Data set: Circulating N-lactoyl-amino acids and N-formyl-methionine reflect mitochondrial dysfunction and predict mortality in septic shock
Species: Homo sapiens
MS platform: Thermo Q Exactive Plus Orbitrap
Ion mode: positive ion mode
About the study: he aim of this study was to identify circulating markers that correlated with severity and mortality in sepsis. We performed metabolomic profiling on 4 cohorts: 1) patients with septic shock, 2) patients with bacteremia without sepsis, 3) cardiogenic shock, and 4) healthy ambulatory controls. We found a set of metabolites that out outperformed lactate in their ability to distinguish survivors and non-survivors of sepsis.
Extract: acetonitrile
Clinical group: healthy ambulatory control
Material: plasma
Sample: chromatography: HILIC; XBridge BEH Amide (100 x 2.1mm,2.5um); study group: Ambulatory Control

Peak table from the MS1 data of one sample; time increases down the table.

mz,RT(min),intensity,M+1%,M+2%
289.151,7.89,2.5e4,-,-
487.950,7.89,2.4e4,-,-
317.056,7.91,3.1e5,-,-
221.150,7.91,4.5e4,-,-
246.933,7.91,3.4e4,-,-
204.134,7.93,3.2e4,-,-
87.046,7.93,3.0e4,-,-
142.948,7.95,5.7e5,-,-
180.904,7.95,1.4e5,-,-
220.925,7.95,1.2e5,-,-
389.973,7.95,8.8e4,-,-
190.132,7.95,8.4e4,-,-
144.113,7.97,1.5e5,-,-
284.889,7.97,6.3e4,-,-
141.114,7.97,5.0e4,-,-
158.092,8.00,3.0e5,-,-
211.117,8.00,5.5e4,-,-
152.071,8.02,5.1e4,-,-
115.095,8.02,4.9e4,-,-
116.075,8.02,3.1e4,-,-
88.076,8.04,6.4e5,-,-
70.065,8.04,4.3e5,-,-
205.155,8.04,4.2e5,11,-
112.087,8.04,2.9e5,-,-
175.043,8.04,1.3e5,-,-
85.040,8.04,1.3e5,-,-
241.064,8.04,7.6e4,-,-
253.096,8.04,6.8e4,-,-
217.053,8.04,6.7e4,-,-
128.082,8.04,5.4e4,-,-
175.098,8.04,5.0e4,-,-
301.086,8.04,4.4e4,-,-
325.047,8.04,4.3e4,-,-
259.075,8.04,3.7e4,-,-
513.150,8.04,3.2e4,-,-
283.025,8.04,3.2e4,-,-
259.064,8.04,2.9e4,-,-
219.083,8.06,5.8e5,7,-
145.108,8.06,2.7e5,-,-
177.061,8.06,2.3e5,-,-
235.057,8.06,1.2e5,-,-
179.090,8.06,1.0e5,-,-
371.212,8.06,1.0e5,-,-
129.113,8.06,1.0e5,-,-
128.101,8.06,9.3e4,-,-
148.108,8.06,7.0e4,-,-
132.077,8.06,6.0e4,-,-
73.063,8.06,5.1e4,-,-
393.194,8.06,4.8e4,-,-
275.038,8.06,4.7e4,-,-
491.168,8.06,4.2e4,-,-
351.172,8.06,3.1e4,-,-
520.120,8.06,2.8e4,-,-
143.093,8.06,2.7e4,-,-
257.039,8.06,2.5e4,-,-
175.127,8.08,7.3e5,-,-
349.230,8.08,3.9e5,12,-
175.109,8.08,3.0e5,-,-
213.075,8.08,2.2e5,-,-
175.195,8.08,1.6e5,-,-
175.105,8.08,1.5e5,-,-
175.041,8.08,1.3e5,-,-
173.103,8.08,7.8e4,-,-
295.078,8.08,5.9e4,-,-
87.079,8.08,3.9e4,-,-
116.082,8.08,3.8e4,-,-
489.191,8.08,3.8e4,-,-
131.094,8.08,3.8e4,-,-
564.084,8.08,2.5e4,-,-
139.075,8.08,2.4e4,-,-
80.050,8.10,2.9e5,-,-
180.074,8.10,3.4e4,-,-
173.092,8.10,3.4e4,-,-
542.103,8.10,2.5e4,-,-
158.092,8.12,6.9e5,7,-
246.181,8.12,4.3e5,11,-
112.087,8.12,3.7e5,-,-
99.092,8.12,3.7e5,-,-
84.044,8.12,3.0e5,-,-
157.108,8.12,1.4e5,-,-
146.093,8.12,1.2e5,-,-
252.134,8.12,1.1e5,-,-
131.129,8.12,5.7e4,-,-
213.121,8.12,4.1e4,-,-
131.095,8.12,4.0e4,-,-
126.091,8.12,3.4e4,-,-
128.095,8.12,3.1e4,-,-
70.065,8.14,5.1e5,7,-
100.076,8.14,3.1e5,8,-
114.055,8.14,1.4e5,-,-
142.086,8.14,1.2e5,-,-
117.102,8.14,1.2e5,-,-
119.090,8.14,8.5e4,-,-
114.103,8.14,7.0e4,-,-
125.107,8.14,4.2e4,-,-
116.066,8.14,3.5e4,-,-
191.139,8.16,7.3e5,10,-
183.110,8.16,4.6e5,8,-
117.074,8.16,4.0e5,9,-
113.107,8.16,3.3e5,-,-
85.076,8.16,1.7e5,-,-
303.069,8.16,9.0e4,-,-
231.069,8.16,8.7e4,-,-
174.088,8.16,8.4e4,-,-
365.188,8.16,7.4e4,-,-
116.066,8.16,4.8e4,-,-
154.061,8.16,4.4e4,-,-
387.170,8.16,4.3e4,-,-
133.102,8.16,3.8e4,-,-
297.020,8.16,3.3e4,-,-
638.219,8.16,3.1e4,-,-
361.122,8.16,3.0e4,-,-
154.086,8.16,2.7e4,-,-
138.054,8.16,2.5e4,-,-
128.071,8.18,6.8e5,6,3
114.091,8.18,5.5e5,-,-
99.092,8.18,5.3e5,6,-
359.164,8.18,2.8e5,13,-
207.051,8.18,2.3e5,-,-
162.125,8.18,2.1e5,-,-
205.092,8.18,2.1e5,-,-
289.053,8.18,1.8e5,-,-
85.065,8.18,1.4e5,-,-
527.251,8.18,8.6e4,-,-
492.114,8.18,8.4e4,-,-
74.024,8.18,8.2e4,-,-
327.008,8.18,8.0e4,-,-
373.179,8.18,6.8e4,-,-
82.065,8.18,6.6e4,-,-
485.144,8.18,6.2e4,-,-
477.150,8.18,5.8e4,-,-
351.197,8.18,5.6e4,-,-
337.182,8.18,5.5e4,-,-
375.138,8.18,5.3e4,-,-
399.156,8.18,4.1e4,-,-
199.084,8.18,4.0e4,-,-
94.065,8.18,4.0e4,-,-
239.106,8.18,3.8e4,-,-
221.066,8.18,3.6e4,-,-
178.127,8.18,3.6e4,-,-
89.107,8.18,3.2e4,-,-
103.087,8.18,2.9e4,-,-
281.087,8.18,2.9e4,-,-
558.060,8.18,2.9e4,-,-
457.141,8.18,2.8e4,-,-
150.086,8.18,2.5e4,-,-
88.076,8.20,6.8e5,-,-
129.102,8.20,5.7e5,9,-
144.102,8.20,2.7e5,-,-
185.069,8.20,1.9e5,-,-
155.079,8.20,1.9e5,-,-
175.131,8.20,1.4e5,-,-
175.134,8.20,1.1e5,-,-
143.118,8.20,1.1e5,-,-
112.076,8.20,1.0e5,-,-
175.102,8.20,9.2e4,-,-
98.060,8.20,8.7e4,-,-
345.148,8.20,8.4e4,-,-
101.107,8.20,7.5e4,-,-
479.123,8.20,5.6e4,-,-
293.218,8.20,5.4e4,-,-
134.094,8.20,5.1e4,-,-
499.132,8.20,4.4e4,-,-
507.126,8.20,3.9e4,-,-
505.149,8.20,3.1e4,-,-
119.126,8.20,3.1e4,-,-
157.097,8.20,2.9e4,-,-
141.139,8.20,2.8e4,-,-
521.113,8.20,2.7e4,-,-
387.030,8.20,2.7e4,-,-
311.035,8.22,1.4e5,-,-
273.080,8.22,1.2e5,-,-
136.062,8.22,1.0e5,-,-
99.067,8.22,6.5e4,-,-
175.138,8.22,5.5e4,-,-
175.151,8.22,5.0e4,-,-
463.161,8.22,4.7e4,-,-
439.203,8.22,4.5e4,-,-
527.131,8.22,3.4e4,-,-
279.203,8.22,3.0e4,-,-
430.994,8.22,2.9e4,-,-
260.197,8.24,7.8e4,-,-
81.045,8.24,6.9e4,-,-
357.249,8.24,6.2e4,-,-
247.043,8.24,3.5e4,-,-
144.138,8.24,3.1e4,-,-
367.031,8.24,2.6e4,-,-
147.108,8.27,1.1e5,-,-
179.128,8.27,1.1e5,-,-
147.121,8.27,5.4e4,-,-
175.096,8.27,4.6e4,-,-
255.145,8.27,4.4e4,-,-
315.200,8.27,3.9e4,-,-
117.068,8.27,3.0e4,-,-
71.060,8.29,2.5e4,-,-
128.953,8.33,5.9e5,-,-
536.078,8.33,5.5e4,-,-
87.046,8.33,2.8e4,-,-
514.096,8.35,8.7e4,-,-
209.129,8.35,4.6e4,-,-
